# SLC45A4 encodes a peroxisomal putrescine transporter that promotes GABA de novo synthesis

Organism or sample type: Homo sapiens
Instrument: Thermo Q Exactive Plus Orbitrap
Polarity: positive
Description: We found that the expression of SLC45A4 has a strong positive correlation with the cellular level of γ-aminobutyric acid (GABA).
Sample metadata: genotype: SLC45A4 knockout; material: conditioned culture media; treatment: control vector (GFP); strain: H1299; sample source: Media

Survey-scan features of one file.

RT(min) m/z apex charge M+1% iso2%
3.69 610.932 1.1e5 - - -
3.69 575.914 5.1e4 - - -
3.69 574.938 4.9e4 - - -
3.69 204.102 4.5e4 - - -
3.70 324.275 4.5e4 - - -
3.74 103.055 8.1e4 - - -
3.74 496.304 5.7e4 - - -
3.75 610.932 1.3e5 - - -
3.76 593.904 5.4e4 - - -
3.77 203.996 7.3e4 - - -
3.77 342.239 4.5e4 - - -
3.77 205.994 4.5e4 - - -
3.78 158.118 4.2e4 - - -
3.79 369.224 4.3e4 - - -
3.81 610.931 1.5e5 - - -
3.81 567.942 1.4e5 - - -
3.81 478.860 1.4e5 - - -
3.81 512.896 1.2e5 - - -
3.81 573.912 1.2e5 - - -
3.81 495.869 1.1e5 - - -
3.81 586.964 1.1e5 - - -
3.81 533.886 1.1e5 - - -
3.81 593.904 9.3e4 - - -
3.81 617.887 8.0e4 - - -
3.81 668.822 7.6e4 - - -
3.81 162.149 6.6e4 - - -
3.81 400.254 5.8e4 - - -
3.81 564.890 4.8e4 - - -
3.81 583.896 4.7e4 - - -
3.81 595.914 1.4e5 - - -
3.81 256.014 1.2e5 - - -
3.81 577.872 1.1e5 - - -
3.81 556.886 8.1e4 - - -
3.81 600.923 7.3e4 - - -
3.81 685.849 5.9e4 - - -
3.81 267.172 4.3e4 - - -
3.81 222.170 4.2e4 - - -
3.82 107.071 5.0e4 - - -
3.83 295.158 4.3e4 - - -
3.83 200.034 1.1e5 - - -
3.85 201.997 9.7e4 - - -
3.86 222.149 4.8e4 - - -
3.87 183.062 4.5e4 - - -
3.87 183.010 6.1e4 - - -
3.87 184.057 4.8e4 - - -
3.87 403.101 4.7e4 - - -
3.90 222.005 2.1e5 - - -
3.90 592.940 5.6e4 - - -
3.90 218.007 4.9e4 - - -
3.90 223.058 4.3e4 - - -
3.90 610.931 1.2e5 - - -
3.90 242.023 1.1e5 - - -
3.90 280.954 7.2e4 - - -
3.90 180.979 6.0e4 - - -
3.90 593.905 5.6e4 - - -
3.90 600.923 5.2e4 - - -
3.90 575.914 5.0e4 - - -
3.90 583.896 4.3e4 - - -
3.91 239.978 1.6e5 - - -
3.91 199.999 7.2e4 - - -
3.91 279.074 5.3e4 - - -
3.91 184.046 5.0e4 - - -
3.91 146.019 5.0e4 - - -
3.92 204.994 1.3e5 - - -
3.92 241.973 6.6e4 - - -
3.92 242.053 4.3e4 - - -
3.92 286.126 4.3e4 - - -
3.93 181.015 1.7e5 - - -
3.93 176.997 2.1e5 - - -
3.93 141.984 1.5e5 - - -
3.94 195.149 4.8e4 - - -
3.94 140.068 4.7e4 - - -
3.95 198.186 4.8e4 - - -
3.95 159.970 1.3e5 - - -
3.95 258.030 4.5e4 - - -
3.95 482.406 4.4e4 - - -
3.96 591.938 2.0e5 1 32 -
3.96 574.938 6.9e4 - - -
3.96 234.170 4.5e4 - - -
3.96 584.858 4.3e4 - - -
3.96 657.944 1.0e5 - - -
3.96 610.931 1.0e5 - - -
3.96 216.028 9.5e4 - - -
3.96 596.915 7.1e4 - - -
3.96 593.905 6.0e4 - - -
3.96 575.913 5.9e4 - - -
3.96 672.409 4.6e4 - - -
3.96 210.185 4.2e4 - - -
3.96 408.369 4.2e4 - - -
3.97 146.980 7.4e4 - - -
3.97 202.144 4.3e4 - - -
3.98 115.062 2.0e5 - - -
3.98 289.070 5.3e4 - - -
4.01 201.976 6.3e4 - - -
4.01 248.043 6.2e4 - - -
4.01 302.197 5.7e4 - - -
4.02 241.148 4.4e4 - - -
4.02 95.025 4.2e4 - - -
4.02 373.175 4.2e4 - - -
4.02 591.938 2.2e5 1 31 -
